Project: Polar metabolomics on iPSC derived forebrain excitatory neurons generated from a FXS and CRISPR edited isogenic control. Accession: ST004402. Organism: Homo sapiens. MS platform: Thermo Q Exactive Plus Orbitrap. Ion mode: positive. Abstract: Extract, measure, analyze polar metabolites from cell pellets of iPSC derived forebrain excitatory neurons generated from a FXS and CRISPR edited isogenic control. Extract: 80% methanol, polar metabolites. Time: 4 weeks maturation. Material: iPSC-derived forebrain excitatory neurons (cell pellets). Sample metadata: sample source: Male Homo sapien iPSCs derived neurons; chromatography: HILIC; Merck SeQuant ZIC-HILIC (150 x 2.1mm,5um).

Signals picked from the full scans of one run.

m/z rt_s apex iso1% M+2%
214.144 83 1.5e5 - -
200.128 83 5.0e4 - -
127.098 83 4.2e4 - -
137.090 83 3.7e4 - -
192.124 83 3.2e4 - -
203.184 83 2.7e4 - -
335.157 85 4.1e4 - -
184.133 85 3.5e4 - -
163.075 85 3.4e4 - -
101.116 85 3.2e4 - -
101.060 85 3.0e4 - -
157.045 85 2.8e4 - -
268.104 85 2.7e4 - -
126.066 86 2.8e5 - -
144.077 86 3.3e4 - -
277.095 86 3.0e4 - -
232.154 86 2.9e4 - -
136.051 86 2.8e4 - -
157.170 87 5.2e4 - -
164.067 87 4.9e4 - -
185.092 87 4.1e4 - -
132.089 87 3.7e4 - -
102.055 87 3.4e4 - -
128.144 87 3.4e4 - -
225.123 87 3.3e4 - -
550.628 87 3.1e4 - -
116.090 87 3.1e4 - -
335.196 87 2.7e4 - -
140.082 89 4.2e5 9 -
101.071 89 3.5e5 - -
84.081 89 3.2e5 - -
85.077 89 3.0e5 - -
138.066 89 2.2e5 - -
126.091 89 1.1e5 - -
71.061 89 5.3e4 - -
178.130 89 4.3e4 - -
177.033 89 3.6e4 - -
272.185 89 3.5e4 - -
175.144 89 3.3e4 - -
164.071 89 3.0e4 - -
157.061 89 2.9e4 - -
186.149 89 2.6e4 - -
114.103 89 2.4e4 - -
128.082 90 1.7e5 - -
143.118 90 1.1e5 - -
232.119 90 4.6e4 - -
160.901 90 4.6e4 - -
100.087 90 4.3e4 - -
207.157 90 4.1e4 - -
142.061 90 3.9e4 - -
209.103 90 3.5e4 - -
192.102 90 3.3e4 - -
220.097 90 3.2e4 - -
123.075 90 3.0e4 - -
164.128 90 2.8e4 - -
238.118 90 2.5e4 - -
118.082 92 7.8e4 - -
128.126 92 3.6e4 - -
181.133 92 3.0e4 - -
178.086 92 2.8e4 - -
178.035 93 3.6e4 - -
274.910 93 3.0e4 - -
145.076 93 2.9e4 - -
118.082 95 7.2e4 - -
126.074 95 3.3e4 - -
140.093 95 2.8e4 - -
89.060 95 2.7e4 - -
149.082 96 2.4e5 - -
194.104 96 4.9e4 - -
207.124 96 4.4e4 - -
153.113 96 3.8e4 - -
221.074 96 3.5e4 - -
141.139 96 2.8e4 - -
200.093 98 3.4e4 - -
144.138 98 3.2e4 - -
163.098 99 3.1e5 - -
151.098 99 2.8e5 - -
206.154 99 2.4e5 - -
165.077 99 1.0e5 - -
150.128 99 9.7e4 - -
188.093 99 9.7e4 - -
162.103 99 9.7e4 - -
187.098 99 5.4e4 - -
208.119 99 3.8e4 - -
182.129 99 3.4e4 - -
184.181 99 3.0e4 - -
159.121 99 2.8e4 - -
125.082 101 2.1e5 - -
118.091 101 7.9e4 - -
178.132 101 5.1e4 - -
156.138 101 3.4e4 - -
138.103 102 1.6e5 - -
157.988 102 3.9e4 - -
156.113 102 3.8e4 - -
206.117 102 3.4e4 - -
139.061 102 3.3e4 - -
152.118 102 3.1e4 - -
158.986 102 3.0e4 - -
141.983 102 3.0e4 - -
93.041 102 2.5e4 - -
177.139 103 4.0e4 - -
159.076 103 3.9e4 - -
192.009 103 3.8e4 - -
182.190 105 6.5e4 - -
222.149 105 4.2e4 - -
162.066 105 3.9e4 - -
193.002 105 3.0e4 - -
149.074 105 2.9e4 - -
118.082 106 6.9e4 - -
178.114 106 4.8e4 - -
154.061 108 5.0e4 - -
199.217 109 9.2e4 - -
212.084 109 7.4e4 - -
212.106 109 5.9e4 - -
180.129 109 4.6e4 - -
532.355 111 3.5e5 37 -
788.545 111 2.9e5 47 -
222.116 111 2.0e5 - -
577.519 111 1.9e5 51 -
862.558 111 1.5e5 - -
890.587 111 1.5e5 - -
73.716 111 1.4e5 - -
836.544 111 1.2e5 - -
492.324 111 1.1e5 - -
361.273 111 1.1e5 - -
860.542 111 1.1e5 - -
866.590 111 1.0e5 - -
282.279 111 1.0e5 - -
93.397 111 8.4e4 - -
887.563 112 3.6e5 85 -
736.543 112 3.2e5 - -
625.519 112 3.1e5 45 -
801.552 112 2.9e5 51 -
487.297 112 2.8e5 24 -
219.174 112 2.7e5 - -
762.529 112 2.7e5 49 -
902.574 112 2.0e5 43 -
493.389 112 1.9e5 - -
655.566 112 1.6e5 46 -
818.568 112 1.6e5 - -
810.527 112 1.6e5 - -
735.522 112 1.5e5 - -
599.503 112 1.3e5 - -
475.297 112 1.2e5 - -
886.556 112 1.0e5 - -
430.380 114 3.4e5 - -
780.589 114 3.4e5 62 -
531.440 114 3.2e5 - -
549.451 114 2.8e5 34 -
536.504 114 2.7e5 - -
518.493 114 2.7e5 - -
564.535 114 2.2e5 - -
742.537 114 2.2e5 47 -
81.394 114 2.1e5 - -
662.572 114 1.8e5 - -
524.503 114 1.7e5 - -
552.535 114 1.3e5 - -
522.516 114 1.2e5 - -
510.488 114 1.2e5 - -
85.394 114 1.1e5 - -
563.468 114 1.1e5 - -
264.268 114 1.0e5 - -
498.415 114 8.6e4 - -
341.305 114 7.4e4 - -
744.553 115 4.0e5 57 -
429.372 115 3.1e5 - -
565.566 115 2.8e5 - -
740.522 115 2.8e5 42 -
832.583 115 2.6e5 45 -
637.305 115 2.4e5 - -
716.522 115 2.3e5 - -
728.558 115 2.2e5 - -
269.226 115 2.0e5 - -
532.442 115 1.9e5 - -
366.373 115 1.7e5 - -
862.630 115 1.3e5 - -
357.214 115 1.3e5 - -
441.788 115 1.2e5 - -
822.599 115 1.0e5 - -
244.191 116 4.3e5 - -
431.178 116 4.1e5 27 -
654.331 116 3.9e5 39 -
742.574 116 3.7e5 41 -
90.066 116 2.9e5 - -
766.574 116 2.5e5 - -
860.614 116 2.3e5 - -
208.170 116 1.8e5 - -
858.601 116 1.8e5 69 -
89.842 116 1.7e5 - -
702.542 116 1.6e5 - -
367.336 116 1.5e5 - -
87.063 116 1.4e5 - -
87.511 116 1.4e5 - -
198.185 116 1.4e5 - -
89.954 116 8.1e4 - -
466.175 118 4.1e5 - -
430.243 118 3.4e5 - -
87.400 118 3.2e5 - -
86.952 118 2.9e5 - -
720.552 118 2.8e5 - -
744.589 118 2.8e5 61 -
621.629 118 2.6e5 - -
84.508 118 2.6e5 - -
191.143 118 2.1e5 - -
84.397 118 2.1e5 - -
431.384 118 2.0e5 - -
81.506 118 1.9e5 - -
321.315 118 1.9e5 - -
768.587 118 1.7e5 - -
87.176 118 1.6e5 - -
718.573 118 1.4e5 - -
90.178 118 1.3e5 - -
81.394 119 4.3e5 - -
310.310 119 4.1e5 - -
728.522 119 3.4e5 - -
81.730 119 2.6e5 - -
173.132 119 2.5e5 - -
384.772 119 2.4e5 - -
678.506 119 2.2e5 - -
125.000 119 2.1e5 - -
334.310 119 2.1e5 - -
78.504 119 2.0e5 - -
163.148 119 1.8e5 - -
794.605 119 1.8e5 - -
427.305 119 1.7e5 - -
576.410 119 1.7e5 - -
386.196 119 1.7e5 - -
81.617 119 1.4e5 - -
87.624 119 1.3e5 - -
294.861 119 1.2e5 - -
381.313 119 1.0e5 - -
491.189 121 4.3e5 - -
774.598 121 3.3e5 62 -
295.227 121 3.1e5 - -
452.248 121 2.9e5 - -
293.191 121 2.6e5 - -
335.279 121 2.3e5 - -
416.227 121 2.2e5 - -
344.243 121 1.5e5 - -
440.358 121 1.5e5 - -
399.325 121 1.4e5 - -
294.206 121 1.2e5 - -
400.232 122 4.1e5 - -
209.154 122 4.0e5 - -
119.086 122 3.5e5 - -
221.117 122 3.5e5 - -
362.217 122 3.1e5 - -
358.222 122 2.5e5 - -
269.174 122 2.4e5 - -
297.242 122 2.3e5 - -
396.332 122 2.2e5 - -
360.237 122 2.2e5 - -
271.154 122 2.2e5 - -
237.185 122 2.2e5 - -
421.317 122 2.1e5 - -
346.222 122 2.1e5 - -
135.080 122 2.1e5 - -
325.201 122 2.1e5 - -
85.065 122 2.1e5 - -
95.050 122 1.9e5 - -
137.059 122 1.8e5 - -
281.211 122 1.8e5 - -
359.164 122 1.8e5 - -
408.222 122 1.7e5 - -
449.347 122 1.6e5 - -
474.248 122 1.4e5 - -
145.101 122 1.2e5 - -
99.044 124 4.4e5 - -
209.060 124 4.4e5 - -
415.211 124 4.3e5 - -
147.065 124 4.2e5 - -
532.340 124 4.2e5 - -
121.101 124 4.1e5 - -
125.096 124 4.1e5 - -
227.128 124 4.0e5 - -
336.201 124 3.8e5 - -
392.228 124 3.6e5 - -
309.148 124 3.5e5 - -
460.269 124 3.5e5 - -
291.253 124 3.2e5 - -
376.233 124 3.1e5 - -
413.176 124 2.9e5 - -
132.081 124 2.9e5 - -
141.091 124 2.7e5 - -
93.070 124 2.7e5 - -
302.196 124 2.6e5 - -
251.164 124 2.5e5 - -
534.524 124 2.5e5 - -
258.170 124 2.4e5 - -
430.203 124 2.4e5 - -
153.091 124 2.4e5 - -
129.055 124 2.3e5 - -
352.305 124 2.2e5 - -
385.346 124 2.1e5 - -
151.112 124 2.1e5 - -
364.232 124 2.0e5 - -
304.175 124 2.0e5 - -
193.159 124 2.0e5 - -
83.050 124 1.9e5 - -
81.070 124 1.9e5 - -
357.169 124 1.8e5 - -
111.044 124 1.8e5 - -
157.086 124 1.8e5 - -
355.153 124 1.7e5 - -
133.101 124 1.7e5 - -
558.318 124 1.7e5 - -
135.117 124 1.7e5 - -
241.143 124 1.7e5 - -
159.080 124 1.6e5 - -
279.232 124 1.6e5 - -
169.122 124 1.6e5 - -
271.190 124 1.6e5 - -
721.556 124 1.5e5 - -
446.274 124 1.4e5 - -
371.198 124 1.3e5 - -
183.138 124 1.3e5 - -
293.211 124 1.2e5 - -
402.248 125 4.5e5 - -
177.091 125 3.1e5 - -
675.543 125 3.0e5 - -
167.107 125 2.8e5 - -
139.075 125 2.7e5 - -
107.086 125 2.5e5 - -
729.590 125 2.2e5 - -
125.060 125 2.2e5 - -
380.227 125 2.2e5 - -
239.164 125 2.0e5 - -
485.358 125 1.9e5 - -
235.133 125 1.9e5 - -
209.117 125 1.8e5 - -
279.195 125 1.6e5 - -
137.096 126 4.5e5 - -
327.159 126 4.2e5 - -
689.558 126 4.1e5 - -
97.029 126 4.1e5 - -
419.169 126 3.9e5 - -
320.206 126 3.4e5 - -
207.101 126 3.4e5 - -
344.185 126 3.3e5 - -
139.112 126 3.2e5 - -
117.535 126 2.9e5 - -
140.011 126 2.9e5 - -
253.180 126 2.8e5 - -
492.477 126 2.5e5 - -
127.075 126 2.5e5 - -
155.107 126 2.3e5 - -
207.138 126 2.3e5 - -
332.206 126 2.2e5 - -
720.589 126 2.1e5 - -
546.524 126 1.8e5 - -
225.148 126 1.8e5 - -
147.117 126 1.8e5 - -
78.174 126 1.7e5 - -
87.045 126 1.5e5 - -
129.091 126 1.3e5 - -
548.334 128 3.9e5 - -
176.995 128 3.8e5 - -
813.683 128 3.1e5 - -
961.260 128 2.8e5 - -
448.232 128 2.8e5 - -
70.066 128 2.8e5 - -
193.122 128 2.7e5 - -
717.590 128 2.6e5 - -
181.122 128 2.5e5 - -
358.367 128 2.4e5 - -
117.055 128 2.3e5 - -
268.175 128 2.1e5 - -
223.133 128 2.1e5 - -
288.180 128 2.0e5 - -
105.045 128 1.8e5 - -
348.201 128 1.7e5 - -
185.117 128 1.5e5 - -
244.154 128 1.4e5 - -
197.154 128 1.0e5 - -
71.051 129 3.9e5 - -
480.308 129 3.3e5 - -
251.128 129 2.5e5 - -
131.070 129 2.4e5 - -
506.493 129 2.4e5 - -
71.048 129 2.3e5 - -
546.355 129 1.9e5 - -
171.102 129 1.9e5 - -
276.180 129 1.8e5 - -
175.112 129 1.7e5 - -
274.083 129 1.3e5 - -
213.112 129 1.3e5 - -
544.340 131 4.5e5 - -
188.128 131 3.8e5 - -
211.133 131 2.9e5 - -
253.143 131 2.6e5 - -
211.169 131 2.4e5 - -
219.101 131 2.1e5 - -
300.217 131 1.9e5 - -
175.148 131 1.9e5 - -
163.075 131 1.8e5 - -
151.148 131 1.5e5 - -
237.169 131 1.4e5 - -
246.170 131 1.3e5 - -
190.159 131 1.3e5 - -
101.060 132 3.1e5 - -
